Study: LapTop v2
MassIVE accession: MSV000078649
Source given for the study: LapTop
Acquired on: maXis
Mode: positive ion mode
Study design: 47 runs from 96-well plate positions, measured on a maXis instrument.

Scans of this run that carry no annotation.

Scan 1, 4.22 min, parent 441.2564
50.0039:184
97.1258:200
111.0755:194
120.0536:184
123.0417:231
151.0347:172
159.0791:237
185.1132:172
193.0799:203
197.0693:289
197.1139:191
198.1175:218
213.1541:172
222.0890:212
257.0996:286
261.1094:1000
262.1087:360
263.1192:258
267.0561:175
267.1216:212
313.1077:172
439.2397:240

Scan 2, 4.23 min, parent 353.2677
95.0828:158
97.9723:164
105.0721:155
107.0853:257
107.1079:181
116.0780:175
121.0622:150
126.0487:164
128.0615:153
136.0378:147
137.1231:150
150.0915:164
152.0383:164
153.1191:150
169.0859:147
176.1078:147
209.1165:209
225.1339:147
242.0443:153
253.0915:153
333.2048:218
351.2154:1000

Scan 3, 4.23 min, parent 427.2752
93.0746:574
105.0680:560
110.0673:390
153.0893:787
161.1322:397
167.0673:539
171.0974:560
177.0909:461
179.0678:418
189.1253:411
191.1407:390
217.1509:617
250.1516:390
252.1591:397
263.0755:610
267.1222:532
274.1939:397
309.1862:397
337.2252:433
367.1284:404
370.2020:411
425.2513:1000

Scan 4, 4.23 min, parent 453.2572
95.8658:65
105.0700:131
109.0663:63
121.0981:69
145.0967:75
149.0906:81
159.0806:62
160.0889:67
179.0209:75
183.0790:63
197.0218:75
221.1506:94
235.0960:67
252.1315:82
261.1141:111
311.1732:70
363.2258:65
433.2550:149
434.2662:62
450.2592:70
451.2661:1000
451.3532:87

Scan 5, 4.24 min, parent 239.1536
45.9323:33
49.9309:32
50.8981:33
69.8821:37
81.9274:39
91.0545:41
104.8746:33
105.0336:1000
106.0364:110
109.9607:35
146.0666:36
163.0388:36
163.0760:445
164.0796:42
165.0879:32
174.1004:36
181.0801:42

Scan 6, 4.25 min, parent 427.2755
66.8812:297
119.0818:357
121.0691:317
121.1005:381
148.1102:297
151.0763:297
152.0459:287
161.0978:461
171.1087:441
175.0327:312
181.0468:495
183.0980:292
193.0758:307
203.0151:287
211.1001:322
227.1245:366
227.1468:371
245.1421:550
267.1014:401
310.1671:327
411.2041:352
425.2454:1000

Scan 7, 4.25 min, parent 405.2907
97.1012:260
105.0679:114
107.0861:352
109.0998:107
115.0521:142
125.0971:384
135.0838:108
153.0910:168
171.1012:990
172.1029:206
217.1438:583
218.1489:170
227.1268:949
228.1334:125
245.1381:1000
246.1411:130
259.1663:116
277.1776:147
295.1855:103
369.2274:161
387.2363:287
388.2420:122

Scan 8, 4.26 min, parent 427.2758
95.0519:245
97.0201:229
107.0854:241
109.0649:257
123.0401:245
123.0746:440
128.0639:284
146.0700:237
149.0555:354
159.0733:229
169.0577:299
177.0551:276
179.0681:257
191.1053:292
207.1643:233
217.1768:237
227.0562:319
227.1306:354
261.1068:296
413.2511:241
424.2090:331
425.2512:1000

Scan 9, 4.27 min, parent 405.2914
97.1012:288
105.0727:130
107.0842:251
125.0963:408
137.0605:159
153.0910:176
155.1062:148
171.1013:1000
172.1039:242
199.1380:194
217.1425:597
227.1284:546
228.1348:163
245.1361:494
246.1415:134
277.1787:214
295.1994:137
337.1564:156
369.2224:174
387.2405:392
388.2516:128
403.2134:253

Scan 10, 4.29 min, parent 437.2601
103.0498:113
107.0477:189
107.0875:102
129.0740:125
133.0987:140
143.0850:122
144.0524:125
152.0851:109
159.1125:140
161.0986:169
180.1100:107
181.0484:149
257.1350:109
277.1028:113
279.1601:131
279.7806:103
309.0887:103
378.2509:102
430.7376:107
434.2279:161
434.2638:357
435.2711:1000

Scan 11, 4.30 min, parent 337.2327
79.9132:217
99.0500:210
105.0734:276
123.0833:232
137.0581:206
150.0662:213
152.0753:327
155.1337:213
168.0998:224
169.0990:261
170.1064:202
180.1180:213
195.1092:280
197.1002:224
202.1009:213
205.0858:213
221.1095:294
263.0905:202
316.7145:210
320.2014:206
335.1760:780
335.2193:1000

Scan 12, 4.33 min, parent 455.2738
93.0733:126
97.1032:106
108.0867:113
135.0817:112
136.0448:90
149.0533:126
171.1012:220
185.0915:115
187.1135:87
191.0994:115
198.0755:87
211.0951:1000
212.0988:217
235.1121:96
245.1399:484
246.1400:115
247.1396:96
267.1196:679
268.1184:228
269.1253:94
285.1295:124
453.2911:222

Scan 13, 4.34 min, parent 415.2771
101.0602:219
106.1428:171
107.0851:359
109.0726:165
115.0512:176
124.0528:247
125.0968:481
135.0787:211
137.0951:163
150.1318:148
153.0894:244
154.0995:160
155.0889:158
167.0777:148
171.1014:1000
186.1481:158
227.1260:331
233.1190:198
303.1562:165
333.2130:201
359.2220:282
397.2141:160

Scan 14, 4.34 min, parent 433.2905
97.1015:183
107.0854:116
109.0999:31
117.0683:37
125.0961:326
126.1002:39
135.0793:54
143.1046:33
153.0903:87
171.1020:708
172.1026:109
189.1131:126
227.1280:967
228.1315:182
235.1321:43
245.1387:1000
246.1445:123
249.1141:31
397.2205:106
398.2244:34
415.2283:89
418.2639:38

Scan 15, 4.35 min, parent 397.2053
105.0677:195
107.0980:141
119.0543:229
123.0410:219
133.0978:135
147.0446:446
149.0993:133
151.0435:183
153.0920:137
163.0385:126
175.0394:1000
176.0435:213
177.0548:235
181.0584:116
188.0481:151
189.0539:165
205.0565:137
211.1873:129
232.7611:118
245.1155:359
327.0838:303
395.2281:120

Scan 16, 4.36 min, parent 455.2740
91.0535:192
109.0969:133
111.0816:203
125.0971:164
131.0853:147
149.0944:131
153.0731:157
161.0943:159
171.0998:458
199.1151:147
211.0932:893
212.1001:249
217.1602:147
245.1375:785
267.1201:1000
268.1258:243
393.2581:170
437.2105:192
452.2305:145
452.2683:229
453.2455:147
453.2820:145

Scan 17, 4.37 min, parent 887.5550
125.0577:82
125.0941:55
171.1028:59
173.0957:57
177.0862:58
221.1365:82
225.1171:59
267.1257:73
271.1691:62
279.1296:58
315.2047:55
351.2266:87
391.2011:70
401.2160:54
435.2289:60
435.3426:56
444.2417:57
455.2234:1000
456.2250:172
457.2381:104
459.2548:65
491.2831:53

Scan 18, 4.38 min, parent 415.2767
97.1028:198
106.0854:146
107.0872:231
109.0997:181
111.0799:207
119.0829:148
121.1028:174
125.0961:464
145.1030:188
149.0956:158
151.0416:198
154.1592:144
167.0711:238
171.1013:273
181.0476:188
190.1384:144
195.1076:193
227.1296:1000
228.1382:162
244.0469:148
259.0897:144
399.2375:167

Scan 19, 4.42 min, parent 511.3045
107.0861:262
118.8388:262
121.0996:488
123.0433:254
125.1012:269
135.0791:396
145.1011:378
147.1182:364
149.0982:254
163.1139:265
209.1114:272
211.0951:318
227.1296:311
249.1419:318
267.1193:1000
283.0830:272
313.1748:258
323.1443:597
351.2141:516
421.1751:265
509.2458:555
509.2997:901

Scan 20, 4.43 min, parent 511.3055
125.0971:599
133.0646:380
147.1171:380
149.0970:338
153.0907:451
161.0943:363
167.1021:325
184.0701:384
207.1378:346
209.1163:333
261.1089:409
267.1180:1000
268.1248:502
270.0933:354
323.1471:287
324.1463:308
324.1750:325
351.2155:291
435.2809:295
495.2032:359
509.2804:561
509.3108:620

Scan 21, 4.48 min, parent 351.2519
107.0978:383
111.0834:369
115.0505:341
133.0603:348
139.0558:390
155.0924:447
158.0752:348
160.1043:376
160.1219:341
160.9735:355
161.0962:369
167.1113:341
191.1383:404
195.0843:376
224.2193:341
234.8961:333
235.1309:504
250.1804:390
266.0728:383
291.1566:355
306.1696:348
349.2016:1000

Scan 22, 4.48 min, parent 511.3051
107.0464:506
117.0687:442
133.1024:577
143.0861:455
151.1107:647
153.0909:743
157.0990:474
159.1177:468
163.1133:494
165.0854:532
166.0718:647
184.0806:609
193.0941:436
207.1356:487
217.1211:525
267.1352:538
361.1980:500
435.2766:827
492.3018:468
508.2741:897
508.3076:506
509.3007:1000

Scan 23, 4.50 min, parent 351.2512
69.8921:491
87.0781:436
94.0947:446
107.0917:527
116.0611:545
122.0601:536
131.0835:491
132.9983:473
141.0632:491
143.0732:418
144.0872:418
145.0997:409
154.0805:455
160.0867:409
166.0488:427
201.0874:418
209.1086:482
215.0661:418
278.1301:418
333.2012:837
349.1976:1000
349.2304:654

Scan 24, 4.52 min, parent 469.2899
59.9602:432
105.0702:425
107.0835:547
111.0415:482
134.1060:453
135.0773:439
143.0851:691
145.0996:547
150.8860:432
163.1151:575
169.0997:511
175.0726:525
176.1082:504
211.0886:482
245.1397:460
247.1344:734
267.1434:575
281.1364:684
282.1474:446
455.2451:489
466.2770:432
467.2308:1000

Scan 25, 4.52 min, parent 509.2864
109.1033:310
119.0884:317
121.0998:310
145.1047:268
149.0992:293
159.1155:310
165.1318:307
171.1143:313
181.1551:247
184.0739:282
195.0732:342
199.1478:334
201.1314:254
265.1093:261
267.1583:474
289.1411:313
293.1040:251
321.1305:279
321.1641:261
333.1956:254
506.3058:313
507.2991:1000

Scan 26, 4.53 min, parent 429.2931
96.0457:452
109.1013:400
121.0998:355
123.0438:387
123.0772:832
125.0969:426
132.0849:355
163.1151:510
173.0834:381
174.0323:348
175.0422:452
185.1146:406
195.1566:381
205.0478:1000
213.9103:432
262.2206:394
274.1681:419
293.0836:368
327.1830:400
373.2064:562
389.2275:439
427.2441:387

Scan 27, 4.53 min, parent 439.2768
81.1159:182
108.0569:305
108.0859:171
135.0796:219
142.0760:247
144.0763:219
147.1140:171
175.1058:277
183.1150:284
186.1051:195
211.0944:284
245.0675:243
246.1551:195
249.1502:195
251.1328:291
275.1766:175
278.1368:195
395.2962:182
418.2631:240
436.2776:1000
437.2159:346
437.2684:527

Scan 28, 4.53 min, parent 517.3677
105.0686:482
137.0574:415
161.1291:398
193.0879:596
247.1303:837
249.1448:1000
251.1261:464
253.0477:415
261.1071:440
289.1513:386
291.1554:518
291.1945:500
297.1556:398
335.1970:458
363.2116:386
375.2433:422
429.2659:524
461.2921:440
489.6840:434
501.3113:554
503.3292:452
515.2882:850

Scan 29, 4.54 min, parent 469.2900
81.9168:590
105.0725:890
117.0898:550
119.0878:870
123.0819:610
135.1182:710
163.1105:870
171.1329:550
177.0889:550
196.0942:570
209.1221:870
211.0929:580
229.1538:580
245.1396:630
249.1127:620
256.0654:660
267.1199:720
273.1785:680
283.1499:1000
397.1844:980
467.2504:650
467.2924:1000

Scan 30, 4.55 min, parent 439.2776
105.0684:244
107.0508:227
109.0979:289
139.0397:195
143.0653:213
145.1084:286
147.0817:293
152.0831:209
163.0798:279
163.1116:220
171.1017:213
173.1313:338
199.1160:338
209.0494:223
234.1141:359
249.1451:209
291.1605:199
393.2871:209
421.2992:251
435.1578:220
436.2795:1000
437.2751:770

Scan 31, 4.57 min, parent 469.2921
64.8959:640
67.0635:685
85.9941:730
106.0755:651
108.0797:618
121.0676:831
143.0882:685
161.0808:674
161.1275:1000
163.1124:977
169.1028:685
181.0989:887
224.0526:607
239.0809:651
265.0424:663
278.1103:685
283.0733:640
293.2061:887
339.1897:707
352.9427:707
466.2711:764
467.3513:685

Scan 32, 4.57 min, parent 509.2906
131.0858:297
137.0931:344
151.0394:473
165.0896:449
167.0702:277
173.0943:258
201.1720:406
203.1427:246
203.1710:281
209.1525:410
235.1299:344
251.1272:316
293.1774:270
307.1503:242
315.1198:301
321.1288:313
342.7551:242
391.2086:301
433.2561:359
435.2702:285
506.3261:375
507.2944:1000

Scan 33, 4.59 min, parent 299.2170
102.0548:161
107.0483:130
108.9910:123
111.0266:133
118.0769:107
119.0860:107
123.0792:112
138.9618:107
149.0277:105
155.0593:112
164.1118:112
167.1342:116
172.1274:109
182.0874:109
182.1223:109
185.0564:119
202.1091:126
210.1945:105
221.0531:126
240.2336:1000
240.2701:105
255.0662:135

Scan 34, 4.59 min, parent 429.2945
107.0878:718
109.0672:731
109.0996:705
122.1024:833
123.0910:731
139.1119:744
158.0774:731
161.1020:833
165.1324:795
167.0365:757
172.1222:731
173.0653:705
177.0486:872
221.1477:718
228.0705:757
241.1604:897
256.7713:731
267.1537:1000
274.1577:718
335.1944:975
357.0900:936
427.2206:897

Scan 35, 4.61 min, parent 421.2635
91.0550:163
105.0334:155
115.0492:210
121.0602:158
131.0811:176
133.0991:153
145.0981:205
159.1133:199
173.0967:215
173.1352:171
197.1755:148
211.0981:402
217.0916:153
233.1155:487
249.1370:194
260.1762:148
264.1687:148
316.6931:153
361.2415:155
383.2590:174
418.2692:262
419.2386:1000

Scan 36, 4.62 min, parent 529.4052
95.0491:529
105.0700:529
121.0821:941
133.1037:857
147.1199:798
149.0973:681
151.0739:580
177.0936:807
179.0652:622
183.0978:563
211.1730:571
254.1557:689
261.1103:639
261.1410:689
305.1768:756
381.1868:571
415.2057:538
417.2209:1000
443.2326:773
475.2804:689
511.3409:933
527.2543:614

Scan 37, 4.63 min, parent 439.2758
95.0828:309
99.0420:326
105.0706:503
107.0915:304
111.0518:326
121.0711:304
131.0831:320
132.0596:309
133.1014:453
147.0811:343
162.1022:320
163.0412:497
175.1039:381
181.0879:326
182.0606:315
210.9621:304
211.0906:530
239.0866:315
318.1846:315
436.2702:1000
437.2502:448
437.2845:746

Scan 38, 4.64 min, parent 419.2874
93.0692:341
107.0853:546
142.0520:387
147.0846:324
169.0498:335
171.1059:670
205.1340:324
211.0973:489
212.7537:330
227.1292:387
233.1134:642
245.1430:483
247.9519:364
278.2126:335
319.1572:432
361.2330:568
375.2289:335
398.2544:335
398.9055:375
400.2674:398
417.2272:443
417.2586:1000

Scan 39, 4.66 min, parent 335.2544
91.0571:414
103.0555:448
104.0555:483
109.0265:414
130.0836:526
134.0899:405
142.0759:422
145.1045:879
157.1066:422
159.0843:465
162.0425:414
164.8925:543
181.0854:422
186.0888:431
195.1009:509
215.1799:457
263.1067:483
295.0954:448
315.1947:439
317.2065:1000
320.3346:414
333.2046:560

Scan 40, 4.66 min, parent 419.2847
48.9688:286
91.0551:433
97.0985:315
99.0514:276
125.0967:375
131.0858:281
147.1236:271
167.0714:375
187.1128:301
217.0801:296
227.1306:636
229.1432:439
233.1148:493
245.1432:498
249.1027:370
266.0728:281
298.1812:271
319.1855:286
375.2202:355
395.7033:286
416.2438:276
417.2529:1000

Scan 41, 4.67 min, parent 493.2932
105.0706:178
107.0843:215
125.0918:166
137.0957:176
151.1107:159
165.0908:290
171.1012:166
249.1120:1000
250.1092:346
251.1290:159
265.1700:151
267.1162:215
276.1736:168
293.1734:155
305.1373:571
306.1330:277
333.1655:259
341.1956:155
351.2214:201
377.1950:162
393.2085:162
491.2888:385

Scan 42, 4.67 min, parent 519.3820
91.0546:191
103.0518:132
107.0869:180
125.0955:145
133.1038:149
153.0892:135
191.1079:159
249.1474:132
251.1268:150
263.0680:183
267.1596:152
303.1637:140
317.1747:139
331.2073:130
333.2105:142
335.1794:203
375.2606:152
419.2416:276
459.2719:135
501.3184:320
503.3289:300
517.3066:1000

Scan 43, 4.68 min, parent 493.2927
107.0831:203
119.0862:160
121.0649:194
121.0995:186
128.0586:169
157.0992:253
163.1046:186
167.0674:162
171.1033:186
173.1311:186
249.1103:1000
249.1477:367
250.1178:192
267.1228:268
293.1697:171
305.1372:287
307.1422:166
319.1847:164
419.2871:164
433.2397:253
475.2534:184
491.2967:419

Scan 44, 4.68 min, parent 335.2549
85.1039:571
107.0848:1000
111.0459:459
115.0552:459
120.0886:469
136.9953:581
143.0874:500
147.1187:480
149.1323:510
163.0744:490
165.0177:520
165.0560:520
167.1113:469
173.0927:592
175.0910:694
222.0953:490
223.1783:490
265.1006:480
271.1733:551
274.1781:469
317.2072:510
333.2011:755

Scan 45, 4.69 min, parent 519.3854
145.0973:257
151.1099:266
153.0895:260
165.1267:339
173.1271:352
219.1375:375
265.1414:391
277.1596:312
292.1941:375
319.1507:312
346.1688:312
375.1999:263
375.2428:283
389.2004:266
403.2184:339
419.2383:418
420.2358:418
473.2870:349
501.3177:747
502.2957:418
503.3290:339
517.3013:1000

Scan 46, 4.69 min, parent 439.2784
98.8760:349
112.0516:314
121.0406:457
136.0728:314
138.0493:326
142.1209:343
147.0448:617
155.0927:337
167.1154:371
174.0899:411
186.1810:320
192.1099:349
211.0837:343
225.1313:520
263.1678:429
277.1625:388
296.1485:377
339.1785:377
436.2774:1000
437.2144:388
437.2531:514
437.2848:691

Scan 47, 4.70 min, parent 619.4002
107.0889:343
119.0845:333
123.0451:343
165.0910:327
171.1017:706
177.0899:278
209.1170:278
227.1284:735
235.1064:347
347.1883:353
373.1910:343
378.2075:272
389.1799:353
403.2467:304
413.2141:916
415.2377:308
503.2932:291
504.2985:285
505.3110:311
561.3451:343
604.3825:282
617.3634:1000

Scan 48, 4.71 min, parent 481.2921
105.0717:798
123.0484:853
125.0960:826
131.0887:844
132.0871:578
137.0976:550
141.0961:596
147.1133:826
149.1371:550
163.1140:752
165.0918:1000
167.0740:605
173.1324:743
183.0925:633
187.1154:569
189.1228:615
218.0508:697
237.1096:752
303.1705:605
351.2066:725
479.2589:771
479.3370:990

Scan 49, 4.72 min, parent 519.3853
121.0603:304
123.0809:219
135.0850:202
189.1310:240
203.1079:304
227.0598:192
263.1609:183
277.1757:247
309.1667:195
331.1876:238
333.1652:185
345.2149:219
347.1902:240
403.2073:268
419.2368:266
431.2731:214
459.2701:242
461.2497:273
502.3077:214
503.3299:285
504.3406:371
517.3065:1000

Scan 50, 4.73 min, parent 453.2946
76.0121:250
93.0656:229
105.0698:450
107.0850:571
145.1002:292
150.1395:229
151.1132:454
163.1110:571
185.0892:237
189.1094:221
191.1081:229
213.1081:267
227.0571:333
245.0778:225
251.0683:263
290.1599:358
353.1745:267
383.2172:417
391.2456:417
433.2627:325
450.3409:237
451.2625:1000

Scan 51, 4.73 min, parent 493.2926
107.0841:245
121.1032:307
133.0626:274
157.0967:358
163.1112:285
167.0686:376
167.1099:285
173.0944:289
189.0601:292
193.0792:347
195.0908:238
207.0613:256
227.1339:260
249.1116:491
277.1031:289
305.1345:372
389.2199:249
401.2649:303
427.0687:256
490.2844:408
491.1329:274
491.3004:1000

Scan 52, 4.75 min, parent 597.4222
105.0709:243
127.1093:319
145.1013:290
163.1113:240
171.1151:247
173.1037:243
181.1297:266
211.1281:286
227.1294:405
245.1428:319
267.1206:263
291.1169:273
353.2308:849
379.2078:615
393.2211:339
395.2604:247
409.2535:493
453.2470:250
594.3241:266
595.2693:490
595.2850:375
595.3423:1000

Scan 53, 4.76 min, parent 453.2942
95.0868:174
105.0702:294
107.1227:172
117.0830:209
121.0647:265
143.0820:172
145.1025:209
149.1284:238
150.1491:189
154.0706:177
163.1108:215
167.1063:172
169.0758:174
263.1671:224
269.1762:172
277.1806:221
365.1737:233
365.2174:174
391.2288:180
433.2631:285
436.2537:224
451.2644:1000

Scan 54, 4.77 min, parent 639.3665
121.1030:291
125.0946:400
133.1014:316
135.1152:302
175.1067:288
184.0733:284
199.1576:309
211.0956:326
225.0735:358
227.1275:846
267.1082:302
323.1631:340
433.2465:351
435.2425:281
441.2139:316
451.1955:1000
453.2103:407
455.2339:281
595.3079:347
636.3649:495
636.3857:340
637.3701:821

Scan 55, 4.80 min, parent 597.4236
109.0656:341
125.0969:268
126.0954:243
159.0829:246
171.1063:258
197.0761:283
201.0530:325
211.0939:386
221.1141:258
227.1264:246
251.1228:277
252.1147:289
267.1572:289
335.2175:356
336.2185:483
407.2813:249
409.1861:459
423.1974:593
439.2256:258
579.3571:477
594.3301:417
595.3426:1000

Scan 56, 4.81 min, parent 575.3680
125.0957:251
153.0904:192
157.0830:179
171.1019:225
199.0942:234
213.1119:1000
214.1143:145
227.1282:639
228.1280:257
245.1387:296
335.2162:171
365.1985:251
369.1970:176
383.2022:173
387.2065:193
401.2143:348
417.2197:222
437.2465:158
461.2510:154
539.2838:238
557.2906:199
573.3004:273

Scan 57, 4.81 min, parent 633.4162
109.1011:466
125.0967:367
133.1011:479
169.1043:313
171.0997:742
172.1051:316
193.1195:326
227.1261:997
249.1445:401
254.1648:303
309.1299:296
315.1782:306
335.2178:857
365.1893:344
383.2623:289
419.2425:456
435.2262:354
435.2672:292
491.2615:299
617.3542:476
631.3536:313
631.3638:1000

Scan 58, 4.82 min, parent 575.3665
97.1006:182
121.1025:163
125.0612:183
125.0957:571
139.0735:227
153.0916:189
157.0850:325
171.1012:360
199.0939:208
213.1121:418
227.1286:1000
228.1324:169
333.1613:178
363.2162:175
369.1903:353
387.2024:215
402.2185:155
415.2325:220
419.2393:207
539.2883:209
573.3092:221
573.3161:200

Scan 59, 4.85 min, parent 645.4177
111.0825:532
121.1006:426
125.0957:617
145.1129:494
153.0878:519
171.1001:566
173.0947:702
173.1312:426
193.1190:438
195.1014:477
209.1138:710
213.1176:655
227.1274:1000
245.1356:472
287.1581:413
349.1991:413
417.2557:434
439.2296:430
627.3379:528
627.3914:443
643.3335:809
643.3766:702

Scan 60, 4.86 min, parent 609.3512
109.0595:341
121.0710:318
123.0772:558
133.0623:368
139.1071:322
171.0986:302
193.1187:329
209.0806:701
209.1247:353
210.1129:418
249.0834:341
363.1748:322
421.1824:395
423.1983:446
435.2072:349
493.2511:318
562.3509:302
606.3525:461
606.4092:391
607.3297:1000
607.3693:546
607.3754:775

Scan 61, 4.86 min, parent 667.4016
123.0801:359
137.0966:428
147.0847:615
167.0681:376
182.1222:355
184.0703:675
193.1252:496
195.0989:346
205.1214:363
209.1152:735
211.0903:355
227.1292:444
251.1266:436
253.1153:432
351.2169:615
405.2210:385
409.2483:543
451.2275:410
493.2373:398
609.2454:376
625.3343:372
665.3707:1000

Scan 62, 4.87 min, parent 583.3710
107.0832:332
123.0823:272
125.0961:504
149.0949:256
159.1148:302
163.1098:296
169.0819:259
171.1017:256
211.0958:337
213.1094:264
227.1257:623
243.1159:248
323.1554:296
387.2333:353
395.2044:868
396.2060:507
409.2198:445
423.1943:604
424.1931:256
437.2173:407
580.3519:261
581.3251:1000

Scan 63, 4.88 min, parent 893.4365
117.0333:97
133.0249:65
135.0836:61
137.0584:124
145.0294:258
175.0756:74
177.0537:1000
178.0566:96
184.0755:72
189.0921:85
201.0562:108
253.0843:74
265.0829:62
297.1093:86
337.1313:65
355.1141:70
381.1655:68
433.1992:62
476.2148:96
570.3317:73
753.3882:65
891.4750:80
